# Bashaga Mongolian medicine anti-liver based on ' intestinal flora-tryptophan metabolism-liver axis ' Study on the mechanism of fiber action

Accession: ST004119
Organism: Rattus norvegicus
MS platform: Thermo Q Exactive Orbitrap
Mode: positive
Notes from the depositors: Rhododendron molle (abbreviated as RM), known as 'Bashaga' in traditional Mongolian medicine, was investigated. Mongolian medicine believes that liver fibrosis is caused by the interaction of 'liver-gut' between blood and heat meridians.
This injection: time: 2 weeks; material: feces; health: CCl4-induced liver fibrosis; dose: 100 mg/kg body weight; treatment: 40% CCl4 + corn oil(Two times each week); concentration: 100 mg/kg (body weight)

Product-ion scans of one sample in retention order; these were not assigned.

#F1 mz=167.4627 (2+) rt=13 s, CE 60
[53.940, 25]
[55.935, 77]
[63.730, 8]
[65.039, 9]
[67.936, 30]
[72.938, 100]
[80.946, 40]
[83.931, 8]
[84.931, 9]
[84.961, 12]
[90.904, 96]
[90.948, 33]
[91.055, 8]
[93.070, 8]
[102.949, 15]
[107.086, 9]
[107.906, 8]
[108.913, 9]
[111.461, 16]
[113.964, 27]
[116.966, 95]
[120.466, 15]
[120.951, 9]
[121.967, 10]
[122.965, 33]
[125.917, 9]
[126.956, 30]
[128.951, 10]
[131.974, 26]
[139.982, 12]
[142.982, 11]
[143.927, 11]
[144.966, 15]
[144.997, 10]
[146.961, 10]
[149.940, 30]

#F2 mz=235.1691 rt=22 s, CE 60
[55.935, 7]
[57.071, 100]
[72.938, 43]
[83.956, 6]
[113.964, 18]
[131.974, 12]
[161.165, 8]
[179.107, 12]
[235.169, 81]

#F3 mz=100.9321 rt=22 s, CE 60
[55.055, 100]
[56.966, 5]
[58.066, 17]
[59.050, 34]
[59.931, 49]
[72.045, 5]
[73.040, 5]
[83.050, 23]
[89.003, 33]
[98.008, 32]
[99.006, 4]

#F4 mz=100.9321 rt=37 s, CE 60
[55.019, 5]
[55.055, 100]
[56.966, 5]
[58.066, 16]
[59.050, 32]
[59.931, 42]
[72.938, 4]
[76.934, 5]
[83.050, 20]
[89.003, 25]
[98.008, 25]
[99.007, 4]

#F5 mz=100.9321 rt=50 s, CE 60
[55.019, 5]
[55.055, 100]
[56.050, 5]
[56.966, 5]
[58.066, 13]
[59.050, 33]
[59.931, 61]
[72.938, 4]
[76.933, 5]
[83.050, 28]
[89.003, 39]
[90.001, 5]
[98.008, 51]
[99.006, 13]

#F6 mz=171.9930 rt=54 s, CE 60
[51.941, 13]
[55.055, 12]
[55.935, 13]
[67.936, 26]
[71.930, 100]
[72.045, 20]
[72.938, 48]
[89.071, 4]
[89.941, 35]
[90.904, 54]
[90.948, 15]
[107.951, 46]
[125.961, 50]
[130.967, 31]
[148.977, 73]
[149.941, 16]
[149.962, 6]

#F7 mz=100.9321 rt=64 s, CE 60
[55.055, 100]
[56.965, 5]
[58.066, 19]
[59.050, 37]
[59.931, 62]
[73.041, 4]
[76.934, 6]
[83.050, 23]
[89.003, 40]
[98.008, 24]
[99.006, 6]

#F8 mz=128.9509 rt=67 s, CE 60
[55.935, 21]
[68.983, 54]
[69.984, 59]
[70.981, 14]
[82.015, 21]
[83.015, 18]
[84.012, 7]
[86.993, 95]
[87.994, 91]
[88.991, 26]
[100.025, 83]
[101.026, 63]
[102.022, 24]
[105.004, 100]
[106.004, 93]
[107.001, 26]
[118.035, 25]
[119.036, 20]
[120.033, 7]
[123.014, 14]
[124.015, 10]
[128.951, 4]

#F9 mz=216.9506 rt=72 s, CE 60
[84.960, 5]
[86.993, 7]
[98.978, 4]
[105.004, 5]
[116.989, 23]
[134.999, 100]
[136.000, 6]
[144.983, 8]
[153.009, 38]
[162.994, 88]
[163.995, 5]
[190.989, 40]
[191.991, 4]
[200.973, 9]

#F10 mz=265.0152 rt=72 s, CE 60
[84.960, 8]
[86.993, 8]
[105.004, 11]
[116.988, 7]
[134.999, 100]
[136.000, 4]
[136.996, 13]
[144.983, 9]
[153.009, 54]
[155.007, 9]
[162.994, 99]
[163.995, 6]
[164.991, 22]
[172.978, 4]
[190.989, 57]
[192.986, 20]
[200.973, 12]
[218.984, 100]
[219.985, 6]
[237.013, 7]
[241.999, 5]

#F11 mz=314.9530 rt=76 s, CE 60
[56.966, 14]
[80.067, 12]
[84.960, 29]
[134.999, 77]
[153.009, 27]
[162.994, 100]
[190.989, 50]
[196.178, 13]
[218.983, 81]
[243.211, 13]
[278.224, 13]

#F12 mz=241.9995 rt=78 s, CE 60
[86.993, 6]
[105.004, 5]
[116.988, 11]
[134.999, 84]
[136.000, 5]
[144.983, 6]
[153.009, 46]
[162.994, 78]
[190.989, 42]
[200.973, 8]
[218.983, 100]
[219.985, 4]
[241.999, 4]

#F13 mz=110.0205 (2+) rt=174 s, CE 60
[72.938, 18]
[77.999, 5]
[87.005, 100]
[87.506, 6]
[88.005, 8]
[90.948, 10]
[96.010, 18]
[97.010, 6]
[98.513, 7]
[113.964, 69]
[115.964, 6]
[131.974, 30]

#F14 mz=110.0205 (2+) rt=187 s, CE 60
[72.938, 20]
[77.999, 4]
[87.005, 100]
[87.506, 5]
[90.948, 10]
[96.010, 25]
[98.513, 5]
[113.964, 78]
[131.974, 29]

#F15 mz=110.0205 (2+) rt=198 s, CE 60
[72.938, 17]
[77.999, 4]
[87.005, 100]
[87.506, 5]
[90.948, 9]
[96.010, 19]
[98.513, 5]
[113.964, 70]
[131.974, 30]

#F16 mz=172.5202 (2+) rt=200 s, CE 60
[55.055, 4]
[55.935, 50]
[56.050, 5]
[65.040, 5]
[68.943, 8]
[70.066, 5]
[71.930, 75]
[72.938, 100]
[84.081, 13]
[86.097, 10]
[89.039, 5]
[89.940, 35]
[90.904, 34]
[90.948, 30]
[92.050, 18]
[99.081, 4]
[107.951, 56]
[109.969, 5]
[113.964, 49]
[116.050, 20]
[125.961, 55]
[128.951, 24]
[130.967, 41]
[131.086, 5]
[131.974, 34]
[133.052, 16]
[138.009, 9]
[146.961, 9]
[147.015, 8]
[148.039, 38]
[148.977, 91]
[149.940, 17]
[156.138, 12]
[161.047, 30]
[162.055, 77]
[163.059, 9]

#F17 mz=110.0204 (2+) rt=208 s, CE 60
[55.935, 5]
[72.938, 26]
[87.005, 91]
[87.506, 5]
[90.948, 11]
[96.010, 22]
[98.512, 5]
[113.964, 100]
[131.974, 36]

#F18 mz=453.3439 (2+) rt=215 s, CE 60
[69.071, 18]
[79.055, 11]
[96.081, 26]
[113.108, 8]
[114.092, 100]
[209.165, 10]

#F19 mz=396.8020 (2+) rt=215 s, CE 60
[67.055, 6]
[69.071, 19]
[72.081, 10]
[79.055, 19]
[91.055, 6]
[96.081, 22]
[113.108, 5]
[114.092, 100]
[115.095, 6]
[209.165, 8]
[379.296, 5]

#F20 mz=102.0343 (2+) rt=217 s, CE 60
[56.050, 5]
[56.966, 100]
[58.066, 37]
[58.505, 6]
[60.045, 8]
[61.040, 20]
[67.511, 28]
[74.061, 6]
[74.097, 5]
[76.516, 22]
[79.018, 14]
[88.024, 20]

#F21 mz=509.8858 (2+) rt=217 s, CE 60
[79.055, 15]
[96.081, 28]
[97.065, 4]
[113.108, 8]
[114.092, 100]
[209.164, 14]
[226.191, 5]
[228.159, 10]
[322.247, 7]
[341.244, 7]
[500.884, 4]
[565.441, 4]
[566.434, 4]
[678.524, 4]

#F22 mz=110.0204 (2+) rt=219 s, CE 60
[72.938, 20]
[77.999, 4]
[87.005, 100]
[87.506, 5]
[90.948, 10]
[96.010, 24]
[98.512, 8]
[113.964, 74]
[131.974, 30]

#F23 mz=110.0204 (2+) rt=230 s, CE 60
[72.938, 17]
[77.999, 4]
[87.005, 100]
[87.506, 5]
[90.948, 9]
[96.010, 19]
[98.513, 9]
[113.964, 72]
[131.974, 28]

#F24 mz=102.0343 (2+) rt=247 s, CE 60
[56.966, 100]
[58.066, 32]
[60.045, 8]
[61.040, 12]
[67.511, 24]
[74.061, 4]
[74.097, 5]
[76.516, 23]
[79.018, 20]
[88.024, 18]

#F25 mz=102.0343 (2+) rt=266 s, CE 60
[56.966, 100]
[58.066, 38]
[58.505, 5]
[60.045, 9]
[61.040, 12]
[67.511, 28]
[74.097, 5]
[76.516, 26]
[79.019, 19]
[88.024, 18]

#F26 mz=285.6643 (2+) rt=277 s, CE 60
[55.055, 21]
[56.966, 100]
[57.071, 8]
[67.055, 27]
[69.071, 6]
[79.055, 18]
[81.071, 33]
[83.086, 5]
[91.055, 32]
[92.304, 6]
[93.070, 32]
[95.086, 20]
[105.070, 28]
[107.086, 21]
[109.101, 5]
[117.070, 5]
[119.086, 18]
[121.102, 5]
[129.070, 5]
[131.086, 14]
[143.085, 7]
[145.101, 8]
[155.085, 5]
[159.117, 8]
[171.116, 5]
[183.116, 6]
[185.133, 4]
[187.108, 4]
[197.132, 6]
[206.113, 14]
[215.119, 19]
[215.621, 5]
[224.125, 46]
[224.627, 4]
[233.129, 17]
[242.134, 8]

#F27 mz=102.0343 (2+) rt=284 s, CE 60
[56.966, 100]
[58.066, 37]
[58.505, 4]
[60.045, 10]
[61.040, 12]
[67.511, 25]
[74.061, 4]
[74.097, 6]
[76.516, 19]
[79.019, 16]
[88.024, 18]

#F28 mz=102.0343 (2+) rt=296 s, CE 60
[56.966, 100]
[58.066, 41]
[60.045, 11]
[61.040, 13]
[67.511, 27]
[74.097, 6]
[76.516, 22]
[79.018, 19]
[88.024, 20]

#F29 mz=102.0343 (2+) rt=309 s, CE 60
[56.966, 100]
[58.066, 46]
[58.505, 4]
[60.045, 9]
[61.040, 14]
[67.511, 28]
[74.097, 7]
[76.516, 26]
[79.019, 19]
[88.024, 18]

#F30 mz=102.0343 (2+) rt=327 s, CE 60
[56.966, 100]
[58.066, 47]
[58.505, 5]
[60.045, 11]
[61.040, 14]
[67.511, 27]
[74.061, 5]
[74.097, 6]
[76.516, 24]
[79.019, 22]
[88.024, 18]

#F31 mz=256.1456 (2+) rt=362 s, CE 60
[55.055, 5]
[56.966, 100]
[57.071, 15]
[67.055, 14]
[79.055, 5]
[81.070, 5]
[91.055, 6]
[92.304, 6]
[93.070, 6]
[95.086, 15]
[105.070, 16]
[107.086, 5]
[206.114, 12]
[215.120, 12]
[224.124, 30]
[233.130, 28]
[233.631, 5]
[235.632, 4]
[363.182, 5]

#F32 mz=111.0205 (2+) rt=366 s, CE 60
[55.055, 10]
[57.936, 13]
[87.005, 14]
[88.005, 89]
[88.503, 27]
[89.003, 24]
[97.010, 100]
[98.008, 20]
[99.513, 13]
[106.015, 5]
[113.964, 10]
[115.964, 94]
[116.972, 25]
[117.960, 15]
[133.975, 24]

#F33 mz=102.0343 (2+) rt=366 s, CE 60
[56.966, 100]
[58.066, 61]
[58.505, 5]
[60.045, 16]
[61.040, 16]
[61.049, 6]
[67.511, 26]
[74.061, 6]
[74.097, 10]
[76.516, 23]
[79.018, 19]
[88.024, 20]

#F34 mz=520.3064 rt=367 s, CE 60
[91.055, 2]
[93.070, 2]
[105.070, 2]
[520.306, 100]

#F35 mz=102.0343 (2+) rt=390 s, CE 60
[56.966, 100]
[58.066, 71]
[58.505, 5]
[60.045, 18]
[61.040, 19]
[61.049, 6]
[67.511, 31]
[74.061, 5]
[74.097, 10]
[76.516, 22]
[79.018, 19]
[88.024, 17]

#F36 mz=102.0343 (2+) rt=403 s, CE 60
[56.050, 4]
[56.966, 100]
[58.066, 94]
[58.505, 4]
[60.045, 19]
[61.040, 19]
[61.049, 7]
[67.511, 26]
[74.061, 6]
[74.097, 12]
[76.516, 23]
[79.018, 19]
[85.521, 4]
[88.024, 15]

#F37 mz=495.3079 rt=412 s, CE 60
[55.034, 3]
[67.055, 3]
[79.055, 3]
[81.070, 5]
[86.097, 4]
[98.985, 4]
[105.070, 4]
[179.201, 3]
[495.307, 100]

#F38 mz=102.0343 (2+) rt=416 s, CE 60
[56.966, 90]
[58.066, 100]
[60.045, 21]
[61.040, 18]
[61.049, 6]
[67.511, 29]
[74.061, 6]
[74.097, 14]
[76.516, 19]
[79.019, 17]
[88.024, 19]

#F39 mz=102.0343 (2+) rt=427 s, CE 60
[56.050, 4]
[56.966, 92]
[58.066, 100]
[58.505, 4]
[60.045, 20]
[61.040, 19]
[61.049, 6]
[67.511, 27]
[72.081, 4]
[74.061, 6]
[74.097, 18]
[76.516, 21]
[79.019, 20]
[88.024, 18]

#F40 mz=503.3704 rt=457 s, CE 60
[55.055, 3]
[63.072, 3]
[79.055, 5]
[81.070, 6]
[84.939, 3]
[93.070, 3]
[105.070, 5]
[131.085, 4]
[386.884, 4]
[503.372, 100]
